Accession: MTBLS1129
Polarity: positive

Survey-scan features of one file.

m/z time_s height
422.100 89 3.5e3
119.035 89 1.3e4
193.003 89 8.9e3
269.086 89 8.2e3
218.974 89 3.7e3
236.999 89 3.7e3
369.011 89 3.4e3
308.046 89 1.2e4
273.951 89 1.0e4
388.038 90 6.5e3
309.043 90 7.3e3
77.038 91 1.8e4
273.955 91 1.3e4
188.918 91 1.3e4
88.021 91 1.3e4
163.026 91 1.3e4
198.938 91 1.3e4
220.875 91 1.2e4
100.110 91 1.1e4
318.875 91 1.1e4
280.097 91 1.1e4
368.842 91 5.5e3
467.024 91 5.3e3
101.949 91 4.7e3
216.950 91 3.1e3
86.094 91 3.1e3
218.977 92 4.3e3
272.936 92 5.1e3
236.999 94 4.0e3
332.190 95 2.9e3
255.942 95 8.1e3
130.015 95 3.9e3
231.904 96 5.6e3
126.993 96 4.3e3
218.974 97 4.8e3
220.166 97 3.1e3
279.089 97 6.3e3
146.975 97 3.2e3
216.086 97 3.2e3
261.898 98 3.0e3
241.976 99 3.3e3
137.970 99 3.3e3
255.942 99 8.5e3
185.114 99 6.0e3
236.995 99 4.2e3
279.910 99 4.1e3
195.960 100 4.9e3
173.078 100 2.1e4
273.951 100 1.3e4
130.016 100 4.4e3
290.945 101 9.2e3
241.979 103 3.5e3
218.151 103 1.2e4
220.023 103 7.5e3
218.974 103 4.7e3
185.559 103 3.5e3
160.986 103 1.6e4
273.955 103 1.4e4
118.121 103 1.1e4
231.907 103 5.7e3
257.975 104 7.8e3
203.034 104 1.0e4
79.018 104 8.1e3
162.006 104 5.0e3
220.166 104 3.8e3
325.915 104 3.2e3
187.055 104 6.3e3
220.023 105 7.5e3
231.904 105 5.5e3
272.933 106 5.4e3
274.965 106 3.9e3
293.072 106 6.6e3
123.053 107 1.5e4
134.116 107 1.4e4
272.017 107 3.6e3
289.927 107 3.5e3
273.955 107 1.3e4
431.138 108 3.6e3
137.970 108 3.0e3
453.121 108 3.0e3
364.096 109 6.6e3
417.204 109 4.7e3
255.006 109 3.4e3
272.936 110 5.4e3
236.995 110 4.3e3
182.982 110 3.3e3
257.975 111 7.0e3
231.907 111 5.3e3
307.905 111 3.0e3
167.012 111 9.9e3
257.979 111 7.0e3
323.181 111 5.0e3
218.974 111 4.7e3
255.942 111 9.9e3
351.165 111 9.0e3
261.633 111 3.2e3
126.990 112 4.4e3
327.058 112 1.0e4
241.979 112 3.6e3
346.036 112 1.8e4
355.038 112 1.6e4
542.067 112 1.4e4
136.061 112 1.2e4
630.081 112 7.5e3
338.046 112 4.8e3
124.086 112 4.6e3
334.518 112 4.4e3
397.016 112 4.0e3
112.050 113 1.5e4
354.030 113 1.7e4
669.103 113 1.2e4
556.008 113 6.0e3
550.119 113 3.8e3
324.055 113 2.9e3
479.579 113 7.9e3
335.057 113 5.0e3
518.053 113 3.4e3
363.033 113 3.2e3
263.068 114 1.8e4
245.061 114 4.6e3
369.114 114 1.3e4
267.026 114 1.2e4
654.094 114 8.3e3
302.000 114 7.3e3
254.161 114 4.3e3
453.064 114 4.3e3
102.046 114 1.4e4
91.054 114 1.4e4
119.071 114 1.1e4
333.991 114 9.6e3
93.069 114 8.9e3
204.033 114 7.7e3
77.038 114 7.5e3
234.059 114 6.0e3
210.051 114 4.5e3
351.999 114 3.8e3
117.056 114 3.6e3
120.870 114 3.6e3
107.048 114 3.0e3
310.174 115 8.5e3
272.017 115 3.5e3
491.585 115 4.5e3
510.558 115 3.0e3
306.051 116 5.8e3
461.725 116 4.2e3
462.101 116 3.8e3
461.477 116 3.7e3
573.144 116 3.3e3
314.044 116 3.1e3
367.149 116 1.6e4
336.069 116 8.3e3
385.341 116 4.5e3
440.089 116 2.9e3
220.023 117 4.6e3
390.678 117 3.2e3
216.194 117 9.7e3
341.861 117 4.5e3
347.867 117 3.7e3
116.052 117 3.3e3
240.102 118 1.4e4
162.007 118 3.2e3
250.093 118 2.0e4
262.080 118 6.5e3
574.127 118 2.0e4
488.235 118 1.9e4
306.543 118 1.1e4
403.714 118 7.9e3
269.479 118 7.0e3
315.545 118 4.6e3
353.193 118 4.5e3
541.742 118 3.5e3
305.085 119 1.2e4
552.734 119 1.1e4
563.727 119 5.7e3
350.212 119 5.6e3
530.752 119 4.3e3
341.205 119 3.7e3
321.058 119 2.9e3
590.121 119 7.2e3
465.703 119 4.5e3
460.090 119 4.5e3
314.539 119 3.7e3
509.220 119 8.7e3
487.238 119 5.0e3
377.144 119 4.5e3
520.212 119 4.2e3
236.995 119 4.1e3
479.069 119 3.3e3
452.093 119 3.2e3
271.073 120 6.3e3
266.160 120 4.3e3
177.953 120 7.5e3
112.006 120 3.7e3
317.163 120 3.1e3
288.120 120 1.2e4
145.001 121 3.5e3
238.150 121 3.1e3
198.940 121 2.0e4
88.021 121 1.5e4
188.919 121 1.5e4
